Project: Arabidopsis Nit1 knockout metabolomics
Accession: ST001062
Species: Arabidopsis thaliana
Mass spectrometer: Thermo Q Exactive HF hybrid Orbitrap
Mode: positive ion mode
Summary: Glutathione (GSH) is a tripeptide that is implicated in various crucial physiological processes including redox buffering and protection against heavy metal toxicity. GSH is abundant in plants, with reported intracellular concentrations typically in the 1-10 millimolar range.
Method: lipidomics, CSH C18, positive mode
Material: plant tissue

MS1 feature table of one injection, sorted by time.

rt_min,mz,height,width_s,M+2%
3.31,262.253,1.5e6,2,-
3.31,216.095,8.4e5,11,-
3.31,449.286,5.4e5,2,-
3.31,279.152,4.2e5,5,-
3.31,567.421,1.9e6,2,11
3.31,840.538,4.2e5,4,-
3.32,819.443,2.9e6,2,42
3.32,817.472,1.5e6,5,-
3.32,814.485,1.1e6,2,49
3.34,407.314,3.3e6,2,-
3.34,628.196,3.2e6,2,39
3.34,730.467,2.5e6,2,-
3.34,882.587,1.9e6,2,18
3.34,131.163,1.0e6,19,-
3.34,815.529,9.8e5,2,-
3.34,441.797,8.6e5,3,-
3.34,607.419,7.3e5,2,-
3.34,425.342,6.4e5,2,-
3.34,866.593,6.0e5,2,-
3.34,402.358,4.3e5,2,-
3.34,843.524,3.3e6,2,14
3.34,838.569,1.5e6,2,14
3.34,788.545,1.1e6,2,-
3.34,752.449,4.3e5,2,-
3.36,413.342,2.0e6,2,-
3.36,479.353,1.8e6,2,4
3.36,324.217,1.8e6,8,-
3.36,312.326,1.2e6,2,-
3.36,394.296,9.9e5,2,-
3.36,519.345,5.3e5,2,-
3.37,401.342,1.3e6,2,-
3.37,786.486,8.3e5,2,-
3.37,583.397,4.4e5,2,-
3.38,301.141,4.6e6,7,3
3.38,813.515,1.1e6,3,-
3.40,427.799,7.4e5,3,-
3.40,214.074,4.5e5,10,-
3.40,854.592,3.2e6,3,15
3.40,798.564,2.1e6,4,-
3.40,840.540,1.4e6,3,15
3.40,820.548,5.6e5,4,-
3.40,876.573,4.4e5,3,-
3.40,828.576,4.4e5,3,-
3.41,814.560,1.4e6,3,-
3.41,765.457,8.4e5,3,-
3.41,583.416,6.7e5,3,-
3.41,258.098,5.4e5,34,-
3.41,776.508,4.9e5,2,-
3.41,146.064,4.8e5,10,-
3.42,846.514,5.5e5,2,-
3.43,830.511,6.9e5,2,-
3.43,851.470,5.4e5,3,-
3.43,462.343,3.6e6,2,-
3.43,300.145,1.2e6,185,-
3.43,815.528,1.1e6,2,-
3.43,442.805,8.1e5,4,-
3.43,582.407,4.7e5,3,-
3.44,796.550,2.9e6,2,-
3.44,549.411,2.7e6,2,-
3.44,784.558,2.4e6,2,-
3.44,788.545,2.4e6,3,12
3.44,850.597,2.3e6,2,-
3.44,875.632,1.8e6,2,-
3.44,587.467,1.0e6,2,-
3.44,730.467,1.0e6,1,-
3.44,1119.854,8.2e5,2,-
3.44,267.211,6.7e5,1,-
3.44,145.101,6.7e5,3,-
3.44,605.478,6.0e5,3,-
3.44,157.101,4.9e5,2,-
3.44,209.133,4.4e5,2,-
3.44,165.070,4.3e5,3,-
3.44,219.175,4.3e5,2,-
3.45,591.418,4.8e6,2,-
3.45,533.415,4.4e6,3,11
3.45,137.854,3.6e6,3,-
3.45,459.363,3.6e6,3,-
3.45,345.258,3.1e6,2,-
3.45,307.242,2.7e6,2,-
3.45,137.857,2.6e6,3,-
3.45,167.034,2.2e6,2,-
3.45,429.316,1.7e6,2,-
3.45,550.414,1.6e6,2,-
3.45,138.104,1.6e6,3,-
3.45,175.148,1.3e6,3,-
3.45,822.566,1.2e6,6,19
3.45,138.108,1.2e6,3,-
3.45,627.479,1.0e6,2,-
3.45,471.363,9.1e5,2,-
3.45,191.071,9.0e5,3,-
3.45,209.081,8.5e5,3,-
3.45,128.062,8.3e5,2,-
3.45,489.374,7.2e5,2,-
3.45,411.305,6.9e5,2,-
3.45,321.258,6.3e5,2,-
3.45,285.222,6.3e5,2,-
3.45,141.070,6.1e5,2,-
3.45,333.258,6.0e5,2,-
3.45,193.159,4.7e5,2,-
3.45,447.347,4.5e5,3,-
3.45,492.405,2.4e6,2,-
3.45,121.029,1.3e6,2,-
3.45,459.322,7.3e5,2,-
3.45,1159.847,4.7e5,2,-
3.46,435.322,1.2e6,3,-
3.46,261.149,9.7e5,2,-
3.46,464.373,7.6e5,2,-
3.47,812.545,4.4e6,3,-
3.47,770.534,4.0e6,3,-
3.47,806.540,2.8e6,3,-
3.47,424.794,2.2e6,3,-
3.47,794.533,2.1e6,2,-
3.47,787.498,1.4e6,2,-
3.47,834.527,1.2e6,1,-
3.47,953.582,1.1e6,2,-
3.47,411.786,8.1e5,6,-
3.47,341.285,7.0e5,2,-
3.47,242.121,6.3e5,25,-
3.47,228.105,5.5e5,34,-
3.47,644.429,4.6e5,1,-
3.48,416.374,1.9e6,2,-
3.48,458.421,1.7e6,2,-
3.48,259.191,1.0e6,2,-
3.48,724.492,7.1e5,2,-
3.48,883.463,5.9e5,4,-
3.48,798.564,2.4e6,3,-
3.48,627.462,4.7e5,1,-
3.49,861.481,2.8e6,3,17
3.49,848.581,2.3e6,4,-
3.49,584.422,1.2e6,4,-
3.49,762.517,5.5e5,2,-
3.49,824.543,5.5e5,3,-
3.50,855.504,3.5e6,2,-
3.50,782.542,1.9e6,2,-
3.50,214.080,1.4e6,23,-
3.50,214.078,1.4e6,25,-
3.50,613.483,1.0e6,3,9
3.50,877.487,9.4e5,3,9
3.50,826.568,8.0e5,2,-
3.50,159.031,7.5e5,64,-
3.50,219.048,7.3e5,25,-
3.50,775.534,6.7e5,2,-
3.50,754.503,6.6e5,2,-
3.50,187.058,6.4e5,24,-
3.50,780.521,4.4e5,3,-
3.50,774.527,4.4e5,2,-
3.50,486.431,4.3e5,3,-
3.50,421.781,7.0e5,3,-
3.50,712.493,6.4e5,2,-
3.50,443.389,6.0e5,2,-
3.51,774.565,2.6e6,2,11
3.51,298.311,1.2e6,2,-
3.51,413.784,5.5e5,3,-
3.52,760.490,4.4e6,2,12
3.52,557.421,3.1e6,2,-
3.52,782.500,2.8e6,2,11
3.52,815.528,1.8e6,2,30
3.52,764.533,1.2e6,2,-
3.52,593.458,1.1e6,2,-
3.52,335.259,1.1e6,2,-
3.52,304.264,9.1e5,2,-
3.52,306.279,7.8e5,2,-
3.52,477.410,7.4e5,2,-
3.52,787.453,7.3e5,2,-
3.52,755.536,7.2e5,2,-
3.52,720.499,7.1e5,2,-
3.52,765.472,6.7e5,2,-
3.52,763.514,6.1e5,2,-
3.52,209.081,5.2e5,5,-
3.52,824.582,5.1e5,3,-
3.53,832.571,2.1e6,2,-
3.53,337.274,1.1e6,2,-
3.53,757.429,7.9e5,2,-
3.53,403.771,5.5e5,5,-
3.53,836.584,4.8e5,3,-
3.53,415.358,3.9e6,2,6
3.53,813.514,3.0e6,3,-
3.53,312.326,1.1e6,2,-
3.54,301.141,3.2e6,3,-
3.54,413.267,2.4e6,3,-
3.54,789.512,5.5e5,3,-
3.55,772.490,4.0e6,2,-
3.56,847.475,2.5e6,2,41
3.56,479.374,7.9e5,3,-
3.56,884.602,2.6e6,3,-
3.56,842.518,1.8e6,2,63
3.56,772.550,9.0e5,2,-
3.56,187.624,8.3e5,2,-
3.56,770.534,8.2e5,3,-
3.56,409.379,7.2e5,2,-
3.56,187.629,5.6e5,2,-
3.57,231.642,2.7e6,2,-
3.57,335.258,2.3e6,2,-
3.57,307.227,1.9e6,2,-
3.57,231.649,1.7e6,2,-
3.57,947.514,1.7e6,3,29
3.57,567.441,1.6e6,2,-
3.57,231.893,1.4e6,2,-
3.57,828.538,1.3e6,3,15
3.57,954.616,1.3e6,2,-
3.57,953.597,1.1e6,1,-
3.57,816.540,1.1e6,3,-
3.57,231.900,9.7e5,1,-
3.57,782.536,9.0e5,3,-
3.57,232.881,8.4e5,3,-
3.57,840.543,8.0e5,3,-
3.57,747.506,7.6e5,2,-
3.57,800.581,6.4e5,2,-
3.57,851.599,6.0e5,3,-
3.57,232.888,5.9e5,3,-
3.57,420.774,5.6e5,2,-
3.57,840.583,4.9e5,2,-
3.57,729.495,4.7e5,2,-
3.57,801.549,4.7e5,4,-
3.57,233.132,4.4e5,3,-
3.58,163.133,1.6e6,73,-
3.58,408.773,8.7e5,3,-
3.59,830.591,3.0e6,2,12
3.59,494.384,1.6e6,4,-
3.59,364.358,1.3e6,2,-
3.59,160.076,9.7e5,2,-
3.59,800.545,7.0e5,3,-
3.60,427.357,4.1e6,2,5
3.60,812.505,8.9e5,2,-
3.60,415.800,4.7e5,2,-
3.61,129.102,4.2e5,80,-
3.62,473.319,1.3e6,3,-
3.62,216.095,9.1e5,25,-
3.62,280.264,6.4e5,2,-
3.62,324.326,6.1e5,2,-
3.62,774.566,3.5e6,2,11
3.62,597.414,3.0e6,3,7
3.62,784.514,1.6e6,2,-
3.62,395.368,1.5e6,2,-
3.62,592.458,1.4e6,2,-
3.62,595.473,8.2e5,2,-
3.62,1171.839,7.5e5,2,-
3.62,789.469,7.2e5,2,-
3.62,796.547,7.2e5,3,-
3.62,567.421,5.6e5,5,-
3.62,756.555,4.4e5,2,-
3.63,842.555,2.1e6,3,10
3.63,845.504,1.0e6,3,21
3.63,463.379,7.6e5,2,-
3.64,351.269,4.7e6,2,4
3.64,806.508,2.4e6,3,12
3.64,694.503,9.1e5,3,-
3.64,811.463,6.0e5,3,22
3.64,301.141,2.8e6,5,-
3.64,324.217,1.6e6,10,-
3.64,708.461,1.3e6,2,13
3.64,732.483,5.8e5,2,-
3.64,617.442,5.7e5,2,-
3.64,657.435,5.5e5,2,-
3.64,533.385,4.9e5,2,-
3.65,413.267,2.0e6,6,-
3.65,436.343,1.2e6,6,-
3.65,826.597,9.9e5,5,-
3.65,430.805,5.1e5,3,-
3.65,801.459,4.8e5,5,-
3.66,762.517,4.2e6,3,-
3.66,545.457,2.2e6,3,-
3.66,551.426,2.0e6,3,-
3.66,822.514,1.6e6,2,-
3.66,827.470,1.3e6,3,13
3.66,583.437,4.8e5,2,-
3.66,805.487,8.6e5,2,-
3.66,955.594,4.7e5,4,-
3.66,804.540,4.5e5,3,-
3.68,832.526,2.1e6,3,20
3.68,810.527,1.9e6,2,16
3.68,770.534,1.4e6,2,-
3.68,776.525,1.4e6,3,-
3.68,794.533,8.3e5,3,-
3.68,688.493,7.7e5,2,-
3.68,382.380,7.4e5,2,-
3.68,383.400,7.2e5,3,-
3.68,476.330,6.9e5,2,-
3.68,394.776,6.5e5,3,-
3.68,479.374,6.3e5,3,-
3.68,837.481,5.6e5,3,-
3.68,828.541,4.9e5,4,-
3.68,595.435,4.5e5,2,-
3.69,820.550,2.8e6,2,20
3.69,950.637,2.2e6,2,-
3.69,236.168,2.1e6,60,-
3.69,410.779,1.6e6,3,-
3.69,848.530,1.5e6,2,-
3.69,571.437,1.4e6,2,-
3.69,571.473,1.4e6,2,-
3.69,798.566,1.3e6,6,-
3.69,800.544,1.0e6,2,-
3.69,800.581,9.6e5,3,-
3.69,156.113,8.6e5,118,-
3.69,845.503,7.9e5,3,-
3.69,853.486,7.5e5,2,-
3.69,771.446,7.3e5,2,-
3.69,817.543,6.7e5,3,-
3.69,432.384,6.6e5,2,-
3.69,831.502,5.9e5,2,-
3.69,890.590,5.7e5,3,-
3.69,782.536,5.3e5,5,-
3.69,555.441,5.1e5,2,-
3.69,569.458,4.9e5,4,-
3.69,951.569,4.5e5,2,-
3.69,589.484,2.1e6,3,9
3.69,778.524,2.0e6,3,11
3.69,425.802,1.9e6,4,-
3.69,786.575,1.8e6,3,11
3.69,957.556,1.7e6,3,17
3.69,796.548,1.1e6,3,-
3.69,952.603,8.0e5,2,-
3.70,761.498,4.8e6,3,-
3.70,783.480,2.2e6,3,13
3.70,714.508,9.5e5,4,-
3.71,395.368,1.5e6,4,-
3.71,805.461,5.7e5,2,-
3.71,834.552,4.5e5,2,-
3.71,758.498,9.2e5,4,14
3.71,435.347,8.7e5,2,-
3.71,786.508,7.0e5,2,25
3.71,813.513,6.4e5,3,-
3.71,770.491,5.1e5,2,-
3.72,702.215,3.4e6,2,48
3.72,879.722,1.4e6,2,-
3.72,451.356,8.6e5,2,-
3.72,214.074,5.7e5,20,-
3.72,510.356,4.2e5,2,-
3.73,141.001,4.1e6,27,5
3.73,945.556,2.2e6,3,20
3.73,214.102,1.3e6,48,-
3.73,217.089,9.5e5,77,-
3.73,401.784,8.5e5,4,-
3.73,409.781,7.6e5,3,-
3.73,160.023,5.8e5,10,-
3.73,885.478,5.7e5,3,-
3.73,492.405,4.7e5,8,-
3.74,863.496,2.2e6,2,18
3.74,130.065,2.0e6,3,-
3.74,505.401,1.3e6,2,-
3.74,814.561,4.7e5,5,-
3.75,940.601,3.2e6,2,17
3.75,806.536,8.0e5,3,-
3.75,810.564,7.7e5,4,-
3.75,857.519,4.0e6,2,-
3.75,879.501,2.2e6,3,17
3.75,730.503,1.7e6,2,9
3.75,403.300,5.6e5,3,-
3.75,812.582,5.0e5,2,-
3.75,583.437,4.9e5,3,-
3.75,533.415,4.6e5,4,-
3.76,726.508,1.7e6,3,-
3.76,389.135,1.6e6,3,-
3.76,404.374,1.4e6,3,-
3.76,387.347,1.2e6,3,-
3.76,613.426,8.4e5,3,-
3.76,567.421,8.3e5,4,-
3.76,646.445,4.8e5,3,-
3.77,767.471,4.3e6,2,-
3.77,337.274,3.5e6,2,-
3.77,772.550,3.0e6,3,-
3.77,306.279,2.6e6,2,-
3.77,409.329,1.8e6,2,-
3.77,860.602,1.7e6,3,13
3.77,784.513,1.6e6,2,-
3.77,722.514,1.0e6,2,-
3.77,757.551,9.8e5,2,-
3.77,816.539,9.5e5,4,-
3.77,667.433,8.3e5,3,-
3.77,519.405,7.1e5,3,-
3.77,714.508,5.7e5,3,-
3.77,684.430,5.2e5,3,-
3.77,776.582,5.1e5,1,-
3.77,789.516,4.9e5,3,-
3.77,789.469,4.4e5,2,-
3.78,820.523,8.2e5,2,25
3.78,159.011,5.5e5,15,-
3.79,383.368,4.3e6,3,5
3.79,580.458,3.8e6,2,8
3.79,808.550,3.0e6,4,-
3.79,585.412,2.5e6,3,9
3.79,776.523,1.6e6,2,-
3.79,404.778,1.4e6,3,-
3.79,366.264,8.6e5,17,-
3.79,1147.837,5.3e5,2,-
3.79,734.499,4.9e5,3,-
3.79,559.437,3.2e6,2,-
3.79,766.549,1.1e6,2,-
3.79,759.445,1.0e6,2,-
3.79,716.436,8.5e5,3,-
3.79,206.090,7.4e5,34,-
3.79,559.472,6.7e5,3,-
3.79,796.550,6.6e5,2,-
3.79,836.530,6.3e5,2,-
3.79,684.461,5.5e5,3,-
3.79,307.227,5.0e5,2,-
3.79,408.774,4.8e5,3,-
3.79,545.457,4.7e5,2,-
3.79,309.243,4.5e5,2,-
3.80,489.395,4.5e5,4,-
